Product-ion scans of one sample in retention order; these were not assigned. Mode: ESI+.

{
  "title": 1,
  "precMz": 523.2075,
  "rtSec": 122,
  "mz": [185.057,186.089,230.077,233.124,245.082,247.099,249.091,261.122,262.128,392.110],
  "intensity": [42.0,34.1,46.1,28.1,29.2,27.1,55.8,100.0,52.4,33.4]
}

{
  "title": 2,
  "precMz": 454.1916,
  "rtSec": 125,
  "mz": [110.072,136.074,156.077,183.150,195.110,197.126,227.102,233.124,261.122,269.154],
  "intensity": [68.3,19.0,100.0,15.4,17.4,32.0,13.7,21.1,54.2,14.3]
}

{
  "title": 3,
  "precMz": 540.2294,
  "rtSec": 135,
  "mz": [169.134,197.130,245.115,278.114,283.103,299.070,317.079,335.090,342.167,345.072],
  "intensity": [20.1,17.1,60.6,15.9,100.0,20.1,47.2,76.3,68.7,33.4]
}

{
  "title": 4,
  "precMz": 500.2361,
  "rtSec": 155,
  "mz": [116.071,185.056,215.139,240.099,258.110,268.093,269.094,286.104,339.166,367.161],
  "intensity": [31.3,47.5,21.9,31.9,22.9,100.0,18.9,38.0,20.7,22.1]
}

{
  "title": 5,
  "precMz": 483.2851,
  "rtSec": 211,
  "mz": [183.149,195.112,211.143,215.138,216.142,230.112,308.198,391.233,409.242,481.261],
  "intensity": [36.3,16.8,27.3,100.0,13.5,12.5,16.3,13.8,14.4,9.9]
}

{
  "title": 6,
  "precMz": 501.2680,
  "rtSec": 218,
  "mz": [127.087,136.076,155.081,169.134,181.097,197.129,215.139,261.160,272.161,292.128],
  "intensity": [34.6,100.0,33.8,59.3,33.3,29.9,100.0,22.5,20.5,34.7]
}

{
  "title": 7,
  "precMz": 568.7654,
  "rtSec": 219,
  "mz": [127.086,155.082,186.124,201.124,229.154,284.125,312.154,326.206,369.212,397.206],
  "intensity": [22.7,29.6,85.7,56.0,25.4,100.0,24.4,20.6,23.6,36.5]
}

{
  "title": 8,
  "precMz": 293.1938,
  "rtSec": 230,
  "mz": [114.093,175.064,193.121,194.085,195.089,207.091,212.096,230.106,248.117,249.117],
  "intensity": [9.8,9.4,11.5,29.8,9.2,8.6,67.4,100.0,23.9,10.5]
}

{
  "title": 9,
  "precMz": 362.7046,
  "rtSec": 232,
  "mz": [116.070,120.081,127.087,155.082,156.138,183.150,217.134,218.137,245.129,252.131],
  "intensity": [85.0,20.0,25.4,100.0,39.8,60.4,95.2,21.8,42.1,21.9]
}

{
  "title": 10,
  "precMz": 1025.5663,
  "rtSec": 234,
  "mz": [342.180,455.263,583.324,584.326,781.460,782.465,827.430,828.433,829.436,1025.567],
  "intensity": [15.4,15.4,37.7,11.3,43.8,23.8,100.0,51.9,13.9,63.0]
}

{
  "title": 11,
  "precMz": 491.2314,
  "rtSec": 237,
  "mz": [110.071,116.070,120.081,136.074,206.098,211.144,213.123,214.126,226.120,251.118],
  "intensity": [8.6,30.6,16.0,9.3,15.1,7.1,100.0,14.4,9.1,15.7]
}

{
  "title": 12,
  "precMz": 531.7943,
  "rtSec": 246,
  "mz": [116.072,183.115,183.148,211.145,213.123,215.139,229.155,312.191,326.207,409.248],
  "intensity": [21.5,31.6,29.6,23.2,28.9,100.0,61.7,40.3,27.4,26.8]
}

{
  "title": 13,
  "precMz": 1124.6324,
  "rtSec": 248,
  "mz": [199.145,344.179,472.239,583.321,584.328,781.459,782.461,926.495,927.499,1124.629],
  "intensity": [21.3,20.3,20.9,52.5,22.6,55.5,24.9,100.0,62.3,80.7]
}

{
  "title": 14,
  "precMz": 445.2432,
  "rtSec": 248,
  "mz": [120.080,127.087,136.075,155.082,217.133,229.154,235.142,245.127,286.173,383.229],
  "intensity": [14.4,16.8,100.0,29.7,52.0,57.8,30.7,24.9,16.8,17.8]
}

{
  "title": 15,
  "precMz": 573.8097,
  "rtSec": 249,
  "mz": [171.148,187.107,199.142,211.146,217.129,230.114,360.187,426.717,474.744,475.247],
  "intensity": [73.6,100.0,32.3,38.6,45.0,38.9,41.6,50.1,39.8,56.5]
}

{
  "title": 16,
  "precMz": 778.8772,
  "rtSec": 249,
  "mz": [129.102,159.091,212.101,229.154,230.112,230.158,300.192,421.176,438.199,778.875],
  "intensity": [13.9,13.2,11.0,100.0,8.0,14.4,12.7,6.6,6.7,7.1]
}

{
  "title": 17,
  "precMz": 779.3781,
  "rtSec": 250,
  "mz": [129.101,159.092,197.127,212.101,229.153,230.116,230.157,245.113,276.173,326.201],
  "intensity": [18.1,20.8,11.4,14.5,100.0,12.9,20.3,20.7,14.9,15.2]
}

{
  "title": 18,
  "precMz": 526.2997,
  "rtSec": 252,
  "mz": [116.068,169.132,171.090,181.098,215.138,227.152,229.152,312.166,395.227,413.218],
  "intensity": [38.3,59.4,62.0,44.2,55.9,72.7,42.2,69.8,100.0,47.1]
}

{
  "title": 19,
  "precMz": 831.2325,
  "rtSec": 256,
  "mz": [102.054,116.069,183.148,215.139,229.152,230.112,244.127,326.206,742.392,831.234],
  "intensity": [8.8,8.9,15.0,16.8,13.7,16.8,17.3,8.8,9.1,100.0]
}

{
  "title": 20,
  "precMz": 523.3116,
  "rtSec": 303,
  "mz": [116.071,129.103,169.133,173.094,227.126,237.971,276.118,309.179,310.184,340.702],
  "intensity": [74.5,54.6,49.1,47.2,47.8,49.1,49.1,100.0,72.1,50.3]
}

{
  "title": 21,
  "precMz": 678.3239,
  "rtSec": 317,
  "mz": [183.150,211.145,229.155,258.052,325.130,326.131,326.207,353.125,354.129,450.171],
  "intensity": [85.8,71.5,27.7,26.3,100.0,24.5,16.3,56.4,17.9,19.2]
}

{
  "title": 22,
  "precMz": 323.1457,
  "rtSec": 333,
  "mz": [129.062,140.076,255.066,260.015,278.020,289.053,290.019,308.031,309.039,323.143],
  "intensity": [8.7,9.1,9.3,9.2,9.6,10.4,11.2,12.2,8.6,100.0]
}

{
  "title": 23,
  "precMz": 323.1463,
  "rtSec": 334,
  "mz": [213.067,215.034,231.093,245.996,260.008,278.025,290.019,308.034,321.206,323.145],
  "intensity": [12.6,12.3,13.6,10.3,18.3,18.2,10.5,13.3,9.7,100.0]
}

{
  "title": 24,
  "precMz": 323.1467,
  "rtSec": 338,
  "mz": [109.100,187.157,215.096,251.126,252.128,260.012,290.017,305.221,308.034,323.146],
  "intensity": [4.3,3.1,5.2,28.9,10.8,11.9,3.7,3.4,3.7,100.0]
}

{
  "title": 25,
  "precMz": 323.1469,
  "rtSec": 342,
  "mz": [143.177,204.020,215.032,215.093,227.983,245.998,251.125,252.128,260.005,323.146],
  "intensity": [4.1,5.3,4.4,4.6,4.4,4.2,45.4,7.8,10.2,100.0]
}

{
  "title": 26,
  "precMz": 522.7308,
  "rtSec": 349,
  "mz": [126.056,138.055,158.997,168.065,170.997,186.076,204.088,219.020,293.053,517.267],
  "intensity": [31.3,100.0,43.3,69.9,33.4,27.5,29.9,25.0,31.5,66.8]
}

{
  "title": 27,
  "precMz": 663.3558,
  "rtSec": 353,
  "mz": [185.038,236.102,329.080,437.193,498.300,501.302,502.309,580.326,661.337,663.356],
  "intensity": [1.8,1.4,2.2,5.4,2.1,10.5,3.6,1.3,2.3,100.0]
}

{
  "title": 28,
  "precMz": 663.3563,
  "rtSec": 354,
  "mz": [259.080,261.141,437.195,438.197,439.197,501.302,502.308,661.293,661.346,663.355],
  "intensity": [2.1,2.3,18.1,5.5,2.1,11.4,2.5,2.2,2.6,100.0]
}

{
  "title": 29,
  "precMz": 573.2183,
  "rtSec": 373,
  "mz": [176.992,195.004,256.958,274.970,299.258,300.263,349.008,401.206,555.207,573.218],
  "intensity": [27.4,19.4,41.0,59.6,100.0,19.0,15.3,16.2,9.3,50.4]
}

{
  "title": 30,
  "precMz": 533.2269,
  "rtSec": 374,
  "mz": [95.085,98.983,155.011,155.088,172.100,209.132,290.999,299.258,300.262,337.103],
  "intensity": [21.0,16.7,60.5,19.8,18.5,15.5,39.3,100.0,21.9,26.7]
}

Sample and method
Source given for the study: environmental samples
Mass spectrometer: maXis
Preparation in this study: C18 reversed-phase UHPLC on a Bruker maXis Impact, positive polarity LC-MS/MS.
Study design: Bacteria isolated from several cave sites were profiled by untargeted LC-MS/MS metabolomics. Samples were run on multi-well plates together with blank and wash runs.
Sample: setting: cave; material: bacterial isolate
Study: Cave Bacteria Metabolic Profiling
